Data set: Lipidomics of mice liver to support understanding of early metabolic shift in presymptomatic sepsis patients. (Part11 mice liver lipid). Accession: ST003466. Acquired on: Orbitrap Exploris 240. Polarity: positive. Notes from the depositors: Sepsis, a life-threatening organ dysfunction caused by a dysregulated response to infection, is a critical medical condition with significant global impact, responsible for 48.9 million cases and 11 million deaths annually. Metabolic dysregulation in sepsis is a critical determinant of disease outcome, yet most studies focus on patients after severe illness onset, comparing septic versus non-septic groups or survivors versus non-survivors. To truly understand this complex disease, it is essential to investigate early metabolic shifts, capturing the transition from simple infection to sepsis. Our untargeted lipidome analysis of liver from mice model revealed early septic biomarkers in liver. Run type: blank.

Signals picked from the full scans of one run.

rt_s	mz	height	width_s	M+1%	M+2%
906	565.603	5.3e4	7	-	-
907	790.587	1.0e5	18	-	-
907	718.530	7.6e4	7	-	-
907	756.553	6.4e4	6	-	-
907	1035.680	6.3e4	7	-	-
908	760.056	1.2e5	6	-	-
908	767.064	8.4e4	11	-	-
908	972.722	7.3e4	5	-	-
908	584.358	5.8e4	3	-	-
908	1043.272	5.7e4	7	-	-
908	702.412	5.7e4	11	-	-
908	557.445	5.0e4	16	-	-
908	801.586	9.4e4	13	-	-
908	876.639	9.2e4	5	-	-
908	768.564	5.9e4	9	-	-
908	741.551	5.7e4	10	-	-
909	964.710	8.1e4	51	-	-
909	780.573	8.0e4	11	-	-
909	700.518	8.0e4	7	-	-
909	753.218	5.8e4	5	-	-
909	536.165	5.4e4	82	-	-
909	294.867	5.3e4	11	-	-
909	609.881	5.3e4	8	-	-
909	617.384	4.7e4	5	-	-
910	1111.363	1.7e5	3	95	56
910	1110.360	1.4e5	3	-	-
910	1096.324	1.2e5	3	77	49
910	587.868	8.3e4	14	-	-
910	535.335	7.3e4	46	-	-
910	792.573	5.9e4	12	-	-
910	499.815	5.5e4	32	-	-
910	372.184	5.4e4	20	-	-
910	497.424	4.7e4	3	-	-
910	1095.322	1.1e5	3	-	-
910	786.577	9.9e4	13	-	-
910	875.652	8.6e4	9	-	-
910	1043.771	7.8e4	9	-	-
910	710.519	7.5e4	25	-	-
910	742.546	6.4e4	5	-	-
910	615.455	5.7e4	8	-	-
910	345.898	5.5e4	7	-	-
911	779.576	8.4e4	17	-	-
911	661.495	7.7e4	6	-	-
911	425.365	5.1e4	18	-	-
912	688.520	7.1e4	46	-	-
912	1072.295	6.8e4	34	-	-
912	895.000	6.4e4	20	-	-
912	413.266	6.1e4	46	-	-
912	352.898	5.7e4	7	-	-
912	941.778	1.3e5	7	62	-
912	718.672	8.7e4	7	-	-
912	691.507	7.3e4	6	-	-
912	631.393	7.2e4	34	-	-
912	703.215	6.8e4	42	-	-
912	371.163	5.4e4	43	-	-
913	936.823	2.1e5	5	44	-
913	751.556	7.8e4	7	-	-
913	898.668	6.8e4	24	-	-
913	619.527	6.4e4	22	-	-
913	1040.632	6.3e4	43	-	-
913	818.276	5.7e4	16	-	-
913	957.752	5.4e4	5	-	-
913	578.939	5.0e4	11	-	-
914	761.467	1.0e5	66	-	-
914	856.637	8.4e4	46	-	-
914	992.885	8.2e4	7	95	-
914	908.791	8.0e4	7	-	-
914	743.546	6.8e4	12	-	-
914	291.253	4.9e4	18	-	-
914	719.534	4.9e4	10	-	-
914	1014.751	4.9e4	6	-	-
914	559.425	4.7e4	28	-	-
914	770.562	7.2e4	5	-	-
914	769.896	6.4e4	6	-	-
914	734.529	6.3e4	35	-	-
914	686.202	5.4e4	7	-	-
914	630.193	5.3e4	5	-	-
914	672.527	5.1e4	27	-	-
915	906.848	1.8e5	7	54	-
915	765.059	8.8e4	4	-	-
915	777.576	7.7e4	13	-	-
915	914.347	7.2e4	20	-	-
915	782.579	6.7e4	16	-	-
915	991.733	6.3e4	4	-	-
915	894.662	6.3e4	12	-	-
915	746.560	5.7e4	12	-	-
915	485.388	5.0e4	13	-	-
915	675.507	4.8e4	10	-	-
916	1043.273	7.1e4	20	-	-
916	972.720	6.1e4	5	-	-
916	628.464	5.8e4	36	-	-
916	789.079	5.2e4	8	-	-
916	964.853	5.1e4	14	-	-
916	1062.780	4.9e4	14	-	-
916	663.166	8.6e4	13	-	-
916	762.561	6.3e4	13	-	-
916	913.747	5.8e4	9	-	-
916	849.627	5.7e4	5	-	-
916	362.866	5.2e4	13	-	-
917	814.446	6.0e4	3	-	-
918	624.138	5.3e4	3	-	-
918	699.515	8.2e4	7	-	-
918	735.538	5.2e4	9	-	-
918	933.694	4.9e4	15	-	-
919	717.600	1.6e5	7	46	-
919	768.708	1.1e5	16	61	-
919	740.713	6.1e4	7	-	-
920	782.242	7.2e4	5	-	-
920	840.625	6.6e4	41	-	-
920	733.575	5.2e4	12	-	-
920	674.504	5.0e4	10	-	-
920	754.691	6.8e4	12	-	-
920	875.986	5.6e4	13	-	-
920	740.882	5.5e4	9	-	-
920	834.614	5.3e4	5	-	-
921	718.670	4.9e4	9	-	-
922	994.331	1.1e5	7	-	-
922	791.587	8.0e4	12	-	-
922	835.620	6.3e4	5	-	-
922	408.851	4.8e4	16	-	-
922	995.330	1.2e5	7	91	52
922	673.495	4.7e4	7	-	-
923	850.628	6.0e4	9	-	-
923	587.868	5.8e4	9	-	-
923	718.531	5.6e4	18	-	-
923	847.663	4.7e4	12	-	-
924	797.585	5.8e4	4	-	-
924	441.887	5.5e4	34	-	-
924	956.706	5.4e4	12	-	-
924	876.639	5.0e4	7	-	-
925	1170.343	1.2e5	3	87	-
925	779.577	7.4e4	27	68	-
925	649.517	6.3e4	15	-	-
925	576.535	4.8e4	28	-	-
926	1184.379	1.4e5	4	113	-
926	1169.343	9.6e4	4	-	-
926	863.637	7.1e4	10	63	-
926	628.587	6.4e4	20	-	-
926	1173.340	5.3e4	3	-	-
926	551.345	5.2e4	11	-	-
926	953.041	5.2e4	16	-	-
926	617.548	7.9e4	5	-	-
926	842.707	5.8e4	12	-	-
926	760.058	5.4e4	6	-	-
926	497.424	4.9e4	17	-	-
926	837.621	4.8e4	9	-	-
927	928.677	5.4e4	4	-	-
927	262.916	4.8e4	17	-	-
927	745.456	4.7e4	12	-	-
928	786.579	6.2e4	9	-	-
928	665.461	6.2e4	19	-	-
928	820.603	5.4e4	4	-	-
928	1014.749	4.9e4	4	-	-
928	680.692	8.1e4	10	-	-
928	636.981	6.3e4	51	-	-
929	927.688	6.0e4	12	-	-
929	738.043	5.4e4	7	-	-
929	834.615	4.9e4	9	-	-
930	728.535	7.3e4	26	-	-
930	746.699	7.3e4	12	-	-
930	818.276	7.1e4	3	-	-
930	859.628	5.8e4	5	-	-
930	740.885	5.7e4	11	-	-
930	818.594	8.3e4	12	-	-
930	789.079	6.0e4	7	-	-
930	726.660	5.8e4	9	-	-
930	301.148	5.7e4	15	-	-
930	607.959	4.9e4	5	-	-
930	585.109	4.8e4	5	-	-
931	724.717	8.7e4	7	50	-
931	743.545	6.1e4	8	-	-
931	757.555	6.0e4	11	-	-
931	529.333	5.5e4	6	-	-
931	830.609	4.8e4	7	-	-
931	1101.314	4.9e4	9	-	-
931	783.575	4.8e4	8	-	-
932	498.902	4.9e4	14	-	-
933	691.506	6.7e4	22	-	-
933	914.347	6.3e4	5	-	-
933	912.664	5.7e4	12	-	-
934	916.264	7.2e4	3	88	-
934	674.504	5.2e4	10	-	-
934	877.651	5.0e4	8	-	-
935	753.553	8.5e4	11	-	-
935	1024.620	5.5e4	53	-	-
935	856.723	5.3e4	12	-	-
935	934.880	1.6e5	7	58	-
935	717.521	7.3e4	9	-	-
935	794.582	6.7e4	7	-	-
935	993.742	5.0e4	16	-	-
936	894.663	5.1e4	9	-	-
937	801.587	8.7e4	7	-	-
937	1068.350	8.7e4	5	-	-
937	780.570	6.6e4	5	-	-
937	675.507	5.4e4	6	-	-
937	861.679	5.2e4	8	-	-
937	1069.351	1.0e5	5	89	68
937	498.901	4.8e4	3	-	-
938	1258.399	1.1e5	4	-	-
938	991.734	6.7e4	24	-	-
